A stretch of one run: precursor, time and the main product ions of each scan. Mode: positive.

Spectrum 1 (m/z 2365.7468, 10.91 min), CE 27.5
[182.6114,12%] [184.0734,100%] [280.1595,14%] [358.6434,15%] [427.2755,16%] [499.8796,16%] [599.5038,19%] [649.5200,23%] [724.7729,19%] [778.0773,18%] [1097.8295,19%] [1138.9999,23%] [1417.3898,20%] [2137.9644,21%].

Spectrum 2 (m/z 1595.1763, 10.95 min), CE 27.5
[124.9999,3%] [146.9822,6%] [184.0739,100%] [185.0769,5%] [198.0894,3%] [599.5069,2%] [600.5016,2%] [625.5204,3%] [649.5173,5%] [650.5217,3%] [651.5345,2%] [722.5825,1%] [749.5025,1%] [773.5210,2%] [782.5726,2%] [783.5690,1%] [808.5873,2%] [810.5928,2%] [833.5965,2%] [1170.5740,1%] [1202.1187,1%].

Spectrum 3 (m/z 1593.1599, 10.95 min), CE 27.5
[146.8099,5%] [146.9822,87%] [184.0740,100%] [198.0897,12%] [234.1023,6%] [319.1638,8%] [577.5223,21%] [578.5242,10%] [599.5041,61%] [600.5075,34%] [649.5182,93%] [650.5217,72%] [671.7853,8%] [723.5005,30%] [724.5034,15%] [773.5110,42%] [774.5134,31%] [782.5710,24%] [783.5751,19%] [832.5847,22%] [833.5898,23%] [1002.2300,8%].

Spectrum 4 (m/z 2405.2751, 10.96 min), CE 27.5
[184.0739,100%] [198.0897,12%] [341.3059,5%] [599.5032,12%] [600.5073,9%] [603.5369,7%] [625.5156,13%] [626.5168,5%] [627.5370,6%] [649.5197,58%] [650.5227,33%] [651.5296,7%] [723.4962,10%] [749.5151,7%] [773.5103,32%] [774.5123,15%] [782.5635,14%] [808.5844,8%] [809.5925,5%] [810.5987,7%] [832.5880,30%] [833.5906,16%].

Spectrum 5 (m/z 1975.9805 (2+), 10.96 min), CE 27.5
[487.2457,21%] [577.8655,23%] [760.5842,65%] [773.5169,40%] [810.6017,100%] [811.5947,43%] [942.5132,29%] [1048.7845,28%] [1348.9127,27%] [2589.6848,34%] [3189.0596,33%].

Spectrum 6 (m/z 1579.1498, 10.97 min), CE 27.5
[125.5762,2%] [127.1280,2%] [184.0739,100%] [185.0763,5%] [229.5622,3%] [231.1969,4%] [344.1728,4%] [561.4219,5%].

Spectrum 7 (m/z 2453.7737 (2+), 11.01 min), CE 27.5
[341.3074,3%] [489.2386,2%] [627.5368,8%] [628.5419,3%] [649.4212,2%] [649.5190,100%] [650.5226,42%] [651.5276,7%] [761.2441,1%] [773.5117,68%] [774.5142,29%] [775.5193,5%] [824.6235,4%] [825.6354,2%] [832.4515,1%] [832.5856,99%] [833.5884,48%] [834.5945,8%] [1642.1865,7%] [1643.1930,7%] [1644.1909,3%] [3297.1304,2%].

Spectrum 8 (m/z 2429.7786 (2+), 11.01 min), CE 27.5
[599.5053,6%] [625.5212,13%] [627.5396,6%] [649.5191,100%] [650.5219,50%] [651.5236,15%] [723.5030,6%] [749.5128,13%] [773.5125,64%] [774.5146,36%] [775.5193,10%] [782.5723,13%] [783.5808,6%] [808.5822,22%] [809.5867,12%] [810.5997,11%] [824.6208,8%] [832.5861,98%] [833.5889,55%] [834.5935,19%] [1642.1755,6%] [1643.1851,7%].

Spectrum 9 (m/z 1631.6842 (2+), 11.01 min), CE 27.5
[341.3071,4%] [506.3628,5%] [526.3317,8%] [625.5192,11%] [626.5214,6%] [627.5388,10%] [628.5396,4%] [649.5190,100%] [650.5228,44%] [651.5252,10%] [749.5098,10%] [750.5178,5%] [773.5115,58%] [774.5145,26%] [775.5198,7%] [808.5842,12%] [809.5849,11%] [810.6058,21%] [811.6159,5%] [832.5859,71%] [833.5900,33%] [834.5948,8%].

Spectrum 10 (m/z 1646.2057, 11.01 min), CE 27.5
[124.9999,2%] [146.9820,6%] [184.0739,100%] [185.0773,2%] [198.0887,2%] [507.2816,2%] [649.5194,6%] [650.5237,8%] [651.5275,6%] [652.5362,3%] [687.1316,1%] [773.5107,1%] [774.5153,2%] [775.5289,3%] [776.5308,2%] [810.6064,2%] [832.5808,2%] [833.5898,3%] [834.5992,3%] [835.6048,2%] [836.6218,2%] [1599.7457,2%].

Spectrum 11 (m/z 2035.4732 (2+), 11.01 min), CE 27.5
[341.3062,3%] [603.5374,4%] [625.5178,15%] [626.5240,4%] [627.5402,8%] [628.5377,2%] [649.5190,100%] [650.5219,27%] [651.5271,4%] [749.5103,13%] [773.5115,61%] [774.5159,19%] [775.5239,3%] [782.5676,3%] [808.5856,19%] [809.5826,5%] [810.6002,3%] [824.6185,3%] [832.5854,86%] [833.5892,25%] [834.5953,5%] [1642.1499,3%].

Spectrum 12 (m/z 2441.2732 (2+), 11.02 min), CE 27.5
[341.3066,4%] [625.5229,12%] [626.5263,4%] [627.5388,7%] [649.4096,4%] [649.5193,79%] [650.5219,28%] [651.5275,4%] [749.5113,11%] [773.5125,59%] [774.5125,21%] [775.5229,4%] [808.5878,17%] [809.5916,6%] [810.6070,4%] [811.5975,3%] [824.6120,5%] [832.5860,100%] [833.5889,35%] [834.5937,8%] [1642.1737,4%] [1644.1715,4%].

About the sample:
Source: Mus musculus
Mass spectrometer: Thermo Q Exactive Orbitrap
Treatment: vehicle
Medium: linoleic acid-enriched diet
Material: blood plasma
Sample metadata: chromatography: Reversed phase; Thermo Acclaim C30 (150 x 2.1mm,3um); diet: LA; sample source: Plasma
Data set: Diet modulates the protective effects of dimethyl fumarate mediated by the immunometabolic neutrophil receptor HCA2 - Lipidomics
